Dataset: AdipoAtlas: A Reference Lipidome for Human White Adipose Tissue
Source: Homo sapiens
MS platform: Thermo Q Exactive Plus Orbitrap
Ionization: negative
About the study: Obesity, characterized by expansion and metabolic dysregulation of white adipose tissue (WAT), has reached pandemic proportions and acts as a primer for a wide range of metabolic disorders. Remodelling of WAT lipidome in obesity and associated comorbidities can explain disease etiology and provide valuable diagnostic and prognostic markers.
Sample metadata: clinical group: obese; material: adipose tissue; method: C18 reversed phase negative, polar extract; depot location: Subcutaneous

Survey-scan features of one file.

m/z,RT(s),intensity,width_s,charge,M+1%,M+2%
112.986,849,3.8e6,3,-,-,-
112.986,850,3.6e6,2,-,-,-
132.868,851,2.6e6,3,-,-,-
134.865,852,1.3e6,17,-,-,-
212.075,852,1.8e6,9,-,-,-
134.865,853,1.3e6,6,-,-,-
212.075,860,1.5e6,3,-,-,-
132.868,862,2.9e6,7,-,-,-
112.986,863,3.9e6,5,-,-,-
526.448,865,1.3e7,11,1,33,6
516.419,865,2.9e6,12,1,31,32
134.865,865,1.5e6,8,-,-,-
134.865,867,1.4e6,6,-,-,-
112.986,868,3.8e6,11,-,-,-
174.956,868,3.2e6,141,-,-,-
134.865,870,1.4e6,9,-,-,-
132.868,876,2.6e6,3,-,-,-
112.986,878,3.6e6,7,-,-,-
132.868,878,2.7e6,4,-,-,-
719.535,880,1.7e6,15,1,42,-
212.075,881,1.6e6,12,-,-,-
112.986,882,3.4e6,3,-,-,-
212.075,885,1.7e6,4,-,-,-
212.075,888,1.7e6,8,-,-,-
112.986,892,3.2e6,4,-,-,-
745.550,893,3.0e6,15,1,44,10
112.986,894,3.2e6,3,-,-,-
112.986,897,3.3e6,6,-,-,-
132.868,897,2.4e6,5,-,-,-
134.865,898,1.3e6,22,-,-,-
528.463,900,1.9e7,11,1,34,6
134.865,901,1.4e6,7,-,-,-
518.434,902,3.5e6,12,1,31,30
212.075,903,1.7e6,7,-,-,-
112.986,905,3.4e6,2,-,-,-
132.868,906,2.8e6,10,-,-,-
134.865,913,2.1e6,38,-,-,-
132.868,913,3.2e6,23,-,-,-
112.986,915,3.6e6,3,-,-,-
112.986,916,3.6e6,2,-,-,-
174.956,916,3.0e6,19,-,-,-
248.960,917,1.8e6,4,-,-,-
112.986,917,3.8e6,5,-,-,-
112.986,921,3.7e6,10,-,-,-
212.075,921,1.6e6,4,-,-,-
212.075,929,1.6e6,3,-,-,-
212.075,931,1.7e6,4,-,-,-
132.868,933,2.5e6,3,-,-,-
112.986,934,3.5e6,7,-,-,-
112.986,936,3.4e6,5,-,-,-
212.075,938,1.7e6,6,-,-,-
212.075,942,1.6e6,4,-,-,-
112.986,943,3.2e6,2,-,-,-
112.986,946,3.6e6,5,-,-,-
316.948,948,1.2e6,15,-,-,-
112.986,950,4.1e6,5,-,-,-
248.960,951,1.8e6,34,-,-,-
174.956,952,3.0e6,40,-,-,-
112.986,952,4.1e6,4,-,-,-
132.868,953,3.3e6,22,-,-,-
134.865,953,1.9e6,18,-,-,-
112.986,953,4.2e6,6,-,-,-
212.075,953,1.7e6,6,-,-,-
212.075,958,1.7e6,5,-,-,-
740.546,964,2.3e6,14,1,41,9
554.479,964,2.3e6,11,1,37,7
248.960,964,2.0e6,17,-,-,-
158.978,964,1.5e6,9,1,16,17
242.943,965,1.6e6,162,1,5,-
112.985,965,5.9e6,4,1,2,1
174.956,965,4.0e6,11,-,-,-
158.978,966,1.7e6,5,1,3,15
773.534,968,1.7e6,10,1,47,12
134.865,968,1.2e6,5,-,-,-
112.985,968,5.4e6,5,-,-,-
580.494,972,9.7e6,10,1,39,8
112.986,972,3.6e6,3,-,-,-
132.868,972,2.1e6,3,-,-,-
212.075,972,1.8e6,7,-,-,-
212.075,974,1.8e6,5,-,-,-
134.865,974,1.2e6,8,-,-,-
747.566,975,1.2e7,16,1,43,11
764.523,976,1.8e6,8,1,49,11
815.553,976,1.4e6,17,1,46,12
132.868,978,2.1e6,2,-,-,-
132.868,979,2.3e6,6,-,-,-
174.956,979,1.8e6,5,-,-,-
212.075,979,1.7e6,2,-,-,-
112.985,980,2.2e6,6,-,-,-
782.638,983,1.4e6,15,1,48,12
174.956,984,1.7e6,5,-,-,-
212.075,986,1.7e6,6,-,-,-
112.985,986,1.8e6,7,-,-,-
776.544,990,4.3e6,15,1,46,12
212.075,991,1.8e6,10,-,-,-
132.868,991,1.3e6,4,-,-,-
826.560,994,5.9e6,13,1,51,-
112.985,997,1.7e6,6,-,-,-
174.956,997,1.6e6,24,-,-,-
600.521,1002,1.0e7,11,1,39,8
212.075,1003,1.8e6,7,-,-,-
802.560,1010,1.3e7,15,1,48,13
828.576,1010,2.1e6,17,1,53,15
870.547,1010,1.2e6,18,1,45,13
112.985,1013,1.8e6,3,-,-,-
132.868,1015,1.4e6,3,-,-,-
174.956,1019,1.7e6,6,-,-,-
112.985,1019,2.1e6,3,-,-,-
132.868,1020,1.5e6,8,-,-,-
212.075,1020,1.8e6,10,-,-,-
112.985,1021,1.9e6,11,-,-,-
212.075,1023,1.6e6,4,-,-,-
797.604,1025,7.0e6,15,1,45,12
174.956,1032,1.5e6,5,-,-,-
810.565,1033,4.4e6,15,1,49,14
212.075,1035,1.6e6,4,-,-,-
112.985,1035,1.9e6,4,-,-,-
132.868,1036,1.5e6,4,-,-,-
174.956,1037,1.7e6,7,-,-,-
112.985,1037,1.9e6,12,-,-,-
174.956,1041,1.7e6,3,-,-,-
722.513,1043,4.4e6,11,1,46,11
132.868,1043,1.7e6,9,-,-,-
212.075,1044,1.8e6,10,-,-,-
132.868,1046,1.7e6,3,-,-,-
748.528,1047,1.8e6,12,-,-,-
582.510,1047,5.4e6,11,1,39,8
786.565,1047,3.1e6,15,1,48,12
112.985,1051,2.2e6,9,-,-,-
132.868,1052,1.7e6,4,-,-,-
174.956,1055,2.0e6,12,-,-,-
174.956,1059,2.1e6,6,-,-,-
112.985,1059,2.3e6,15,-,-,-
132.868,1059,1.8e6,11,-,-,-
212.075,1060,1.8e6,9,-,-,-
612.521,1061,9.7e6,12,1,39,8
212.075,1062,1.8e6,2,-,-,-
212.075,1065,1.7e6,4,-,-,-
775.597,1067,1.8e6,12,1,43,11
212.075,1069,1.9e6,5,-,-,-
112.985,1070,1.3e6,3,-,-,-
804.576,1070,1.4e7,15,1,48,13
778.560,1070,3.6e6,16,1,45,11
112.985,1072,1.3e6,3,-,-,-
212.075,1073,1.9e6,6,-,-,-
174.956,1074,1.4e6,2,-,-,-
112.985,1076,1.4e6,2,-,-,-
174.956,1077,1.5e6,3,-,-,-
854.591,1079,2.5e6,13,1,50,14
112.985,1079,1.5e6,2,-,-,-
174.956,1082,1.6e6,4,-,-,-
112.986,1083,1.7e6,3,-,-,-
212.075,1085,1.8e6,6,-,-,-
174.956,1085,1.8e6,4,-,-,-
112.986,1087,2.0e6,3,-,-,-
132.868,1087,1.3e6,7,-,-,-
174.956,1087,1.8e6,3,-,-,-
831.595,1091,2.6e6,18,-,-,-
112.985,1093,2.2e6,8,-,-,-
830.592,1094,5.2e6,18,-,-,-
174.956,1094,1.9e6,6,-,-,-
112.985,1096,2.4e6,4,-,-,-
212.075,1098,1.7e6,6,-,-,-
174.956,1099,2.1e6,5,-,-,-
112.985,1101,3.0e6,6,-,-,-
112.986,1103,3.1e6,2,-,-,-
132.868,1103,2.3e6,4,-,-,-
132.868,1106,2.6e6,6,-,-,-
174.956,1109,2.4e6,21,-,-,-
112.985,1109,3.2e6,7,-,-,-
112.986,1110,3.1e6,2,-,-,-
212.075,1111,1.7e6,12,-,-,-
112.985,1114,3.0e6,7,-,-,-
212.075,1115,1.7e6,4,-,-,-
112.986,1116,2.9e6,2,-,-,-
788.581,1116,1.3e6,18,-,-,-
212.075,1117,1.6e6,3,-,-,-
132.868,1119,2.3e6,8,-,-,-
112.985,1120,3.0e6,3,-,-,-
132.868,1125,2.7e6,7,-,-,-
750.544,1125,2.6e6,11,1,49,11
134.865,1125,2.0e6,49,-,-,-
212.075,1126,1.8e6,3,-,-,-
112.985,1129,3.2e6,3,-,-,-
212.075,1129,1.7e6,6,-,-,-
112.985,1134,3.5e6,6,-,-,-
212.075,1135,1.6e6,2,-,-,-
132.868,1136,2.3e6,3,-,-,-
132.868,1138,2.2e6,4,-,-,-
112.985,1140,3.5e6,9,-,-,-
174.956,1140,2.8e6,23,-,-,-
132.868,1143,2.1e6,3,-,-,-
855.659,1144,1.4e6,18,-,-,-
174.956,1145,2.7e6,5,-,-,-
112.986,1147,3.0e6,3,-,-,-
803.628,1152,1.4e6,16,1,50,13
174.956,1154,2.6e6,6,-,-,-
832.607,1156,2.5e6,18,1,49,-
174.956,1157,2.7e6,3,-,-,-
212.075,1157,1.8e6,3,-,-,-
112.985,1158,3.2e6,2,-,-,-
132.868,1158,1.9e6,8,-,-,-
829.644,1159,1.4e6,17,1,51,14
112.985,1160,3.3e6,2,-,-,-
174.956,1160,2.9e6,5,-,-,-
112.986,1164,3.6e6,4,-,-,-
212.075,1165,1.7e6,3,-,-,-
112.985,1166,3.8e6,3,-,-,-
174.956,1166,3.1e6,4,-,-,-
112.985,1168,4.0e6,4,-,-,-
112.986,1170,4.1e6,2,-,-,-
132.868,1171,2.6e6,4,-,-,-
112.986,1175,4.8e6,7,-,-,-
134.865,1175,1.7e6,22,-,-,-
212.075,1176,1.7e6,11,-,-,-
112.985,1178,4.9e6,4,-,-,-
132.868,1178,2.9e6,9,-,-,-
248.960,1182,1.9e6,22,-,-,-
112.986,1183,5.0e6,6,-,-,-
174.956,1184,3.9e6,30,-,-,-
132.868,1187,3.1e6,10,-,-,-
134.865,1188,1.7e6,10,-,-,-
212.075,1191,1.7e6,4,-,-,-
134.865,1192,1.5e6,14,-,-,-
132.868,1192,2.9e6,5,-,-,-
132.868,1193,2.8e6,3,-,-,-
212.075,1195,1.8e6,3,-,-,-
690.604,1196,3.2e6,11,-,-,-
112.985,1198,4.6e6,8,-,-,-
212.075,1198,1.8e6,7,-,-,-
691.607,1198,1.6e6,11,1,25,5
112.986,1199,4.5e6,3,-,-,-
212.075,1209,1.8e6,6,-,-,-
857.675,1210,3.7e6,17,1,52,16
664.589,1210,2.3e6,10,1,46,11
212.075,1212,1.7e6,4,-,-,-
132.868,1214,2.0e6,3,-,-,-
112.986,1216,4.0e6,2,-,-,-
212.075,1220,1.8e6,4,-,-,-
831.660,1223,3.2e6,18,1,52,15
212.075,1224,1.9e6,7,-,-,-
112.985,1231,4.7e6,6,-,-,-
112.985,1235,4.9e6,5,-,-,-
212.075,1235,1.8e6,8,-,-,-
132.868,1236,2.6e6,8,-,-,-
212.075,1241,1.7e6,8,-,-,-
112.985,1242,5.2e6,6,-,-,-
132.868,1242,2.9e6,8,-,-,-
248.960,1243,2.0e6,10,-,-,-
112.985,1244,5.4e6,3,-,-,-
132.868,1245,3.0e6,4,-,-,-
212.075,1246,1.6e6,5,-,-,-
134.865,1247,1.7e6,33,-,-,-
248.960,1248,2.1e6,4,-,-,-
132.868,1248,3.1e6,4,-,-,-
132.868,1251,2.9e6,2,-,-,-
212.075,1251,1.8e6,5,-,-,-
248.960,1252,2.1e6,11,-,-,-
134.865,1255,1.4e6,5,-,-,-
692.620,1256,2.6e6,9,1,44,10
112.985,1257,5.3e6,3,-,-,-
112.985,1261,5.6e6,6,-,-,-
212.075,1263,1.8e6,8,-,-,-
666.604,1267,1.5e6,10,1,48,-
132.868,1268,3.1e6,4,-,-,-
112.986,1269,5.6e6,3,-,-,-
174.956,1269,4.2e6,64,-,-,-
692.620,1270,2.5e6,11,1,51,11
212.075,1273,1.8e6,3,-,-,-
132.868,1274,3.1e6,7,-,-,-
212.075,1275,1.8e6,6,-,-,-
248.960,1276,2.5e6,24,-,-,-
112.985,1277,5.9e6,12,-,-,-
112.985,1282,5.8e6,10,-,-,-
212.075,1286,1.8e6,13,-,-,-
859.691,1290,1.7e6,17,1,48,14
174.956,1290,4.1e6,19,-,-,-
112.986,1292,5.7e6,2,-,-,-
212.075,1298,1.7e6,3,-,-,-
132.868,1299,3.0e6,5,-,-,-
112.985,1299,6.0e6,10,-,-,-
248.960,1301,2.3e6,16,-,-,-
134.865,1302,1.6e6,97,-,-,-
212.075,1303,1.7e6,6,-,-,-
112.985,1303,6.1e6,2,-,-,-
112.986,1308,6.2e6,8,-,-,-
132.868,1308,3.1e6,10,-,-,-
174.956,1308,4.2e6,31,-,-,-
158.978,1309,1.3e6,133,-,-,-
248.960,1313,2.6e6,11,-,-,-
112.986,1316,6.0e6,3,-,-,-
248.960,1317,2.6e6,4,-,-,-
212.075,1317,1.8e6,17,-,-,-
112.986,1318,6.5e6,4,-,-,-
132.868,1318,2.9e6,2,-,-,-
132.868,1321,3.0e6,3,-,-,-
112.986,1323,6.5e6,7,-,-,-
132.868,1324,3.0e6,5,-,-,-
212.075,1328,1.7e6,5,-,-,-
132.868,1328,2.8e6,2,-,-,-
248.960,1330,2.9e6,17,-,-,-
132.868,1331,2.8e6,2,-,-,-
212.075,1332,1.7e6,4,-,-,-
112.986,1335,6.5e6,2,-,-,-
248.960,1336,2.8e6,6,-,-,-
158.978,1337,1.2e6,39,-,-,-
212.075,1340,1.9e6,15,-,-,-
708.651,1344,2.8e6,9,1,50,12
112.986,1357,7.1e6,6,-,-,-
132.868,1359,2.7e6,12,-,-,-
134.865,1360,1.3e6,22,-,-,-
112.986,1364,7.3e6,2,-,-,-
248.960,1364,3.2e6,24,-,-,-
248.960,1371,3.2e6,3,-,-,-
132.868,1372,2.6e6,11,-,-,-
248.960,1374,3.3e6,4,-,-,-
132.868,1377,2.4e6,2,-,-,-
134.865,1377,1.2e6,12,-,-,-
248.960,1377,3.2e6,11,-,-,-
112.986,1379,7.5e6,10,-,-,-
112.986,1380,7.3e6,3,-,-,-
212.075,1384,1.8e6,13,-,-,-
248.960,1387,3.2e6,9,-,-,-
112.985,1388,7.7e6,5,-,-,-
112.986,1389,7.5e6,3,-,-,-
212.075,1394,1.7e6,7,-,-,-
112.986,1395,7.2e6,2,-,-,-
174.956,1396,2.9e6,61,-,-,-
212.075,1397,1.7e6,5,-,-,-
112.986,1397,7.3e6,2,-,-,-
132.868,1399,2.1e6,10,-,-,-
212.075,1404,1.8e6,5,-,-,-
248.960,1407,3.3e6,16,-,-,-
132.868,1407,1.9e6,8,-,-,-
112.985,1408,7.8e6,7,-,-,-
212.075,1409,1.7e6,5,-,-,-
212.075,1411,1.8e6,4,-,-,-
112.985,1415,7.8e6,5,-,-,-
248.960,1416,3.3e6,32,-,-,-
112.986,1417,7.9e6,3,1,0,-
112.985,1419,8.1e6,8,-,-,-
112.985,1426,7.9e6,3,-,-,-
112.985,1427,8.0e6,9,-,-,-
212.075,1432,1.8e6,21,-,-,-
132.868,1437,1.8e6,7,-,-,-
112.985,1438,7.8e6,7,-,-,-
132.868,1438,1.8e6,4,-,-,-
212.075,1440,1.9e6,8,-,-,-
112.986,1444,8.2e6,3,-,-,-
112.985,1445,8.4e6,3,1,0,-
212.075,1447,1.9e6,5,-,-,-
112.986,1448,8.7e6,2,-,-,-
158.978,1451,1.5e6,34,-,-,-
112.985,1451,8.5e6,7,1,3,-
212.075,1453,1.8e6,9,-,-,-
248.960,1457,3.4e6,17,-,-,-
212.075,1462,1.8e6,6,-,-,-
132.868,1470,2.0e6,9,-,-,-
132.868,1473,2.0e6,5,-,-,-
112.986,1476,7.9e6,2,-,-,-
112.985,1477,8.0e6,5,-,-,-
112.985,1483,8.6e6,7,-,-,-
212.075,1484,1.9e6,17,-,-,-
112.985,1486,8.4e6,2,-,-,-
112.985,1487,8.6e6,4,-,-,-
158.978,1487,1.5e6,38,-,-,-
112.985,1488,8.1e6,2,-,-,-
248.960,1489,3.5e6,39,-,-,-
112.985,1490,8.2e6,8,-,-,-
132.868,1492,1.6e6,2,-,-,-
112.985,1497,7.9e6,2,-,-,-
132.868,1497,1.9e6,2,-,-,-
132.868,1498,2.0e6,2,-,-,-
212.075,1499,1.7e6,4,-,-,-
132.868,1500,2.2e6,8,-,-,-
112.986,1502,8.1e6,2,-,-,-
248.960,1506,3.5e6,10,-,-,-
212.075,1506,1.7e6,5,-,-,-
112.985,1508,8.0e6,3,-,-,-
248.960,1509,3.6e6,29,-,-,-
132.868,1509,2.2e6,5,-,-,-
112.986,1510,7.7e6,2,-,-,-
158.978,1514,1.4e6,7,-,-,-
212.075,1517,1.8e6,11,-,-,-
132.868,1518,2.2e6,18,-,-,-
112.985,1520,8.0e6,16,-,-,-
158.978,1526,1.4e6,9,-,-,-
112.985,1532,7.8e6,3,-,-,-
212.075,1534,1.8e6,3,-,-,-
112.985,1538,7.9e6,5,-,-,-
112.985,1543,8.0e6,7,-,-,-
248.960,1545,3.4e6,6,-,-,-
212.075,1546,1.8e6,4,-,-,-
112.986,1547,7.9e6,2,-,-,-
112.986,1549,8.0e6,6,-,-,-
158.978,1552,1.6e6,31,-,-,-
134.865,1553,1.2e6,16,-,-,-
112.986,1554,7.8e6,2,-,-,-
212.075,1557,1.7e6,11,-,-,-
248.960,1559,3.7e6,14,-,-,-
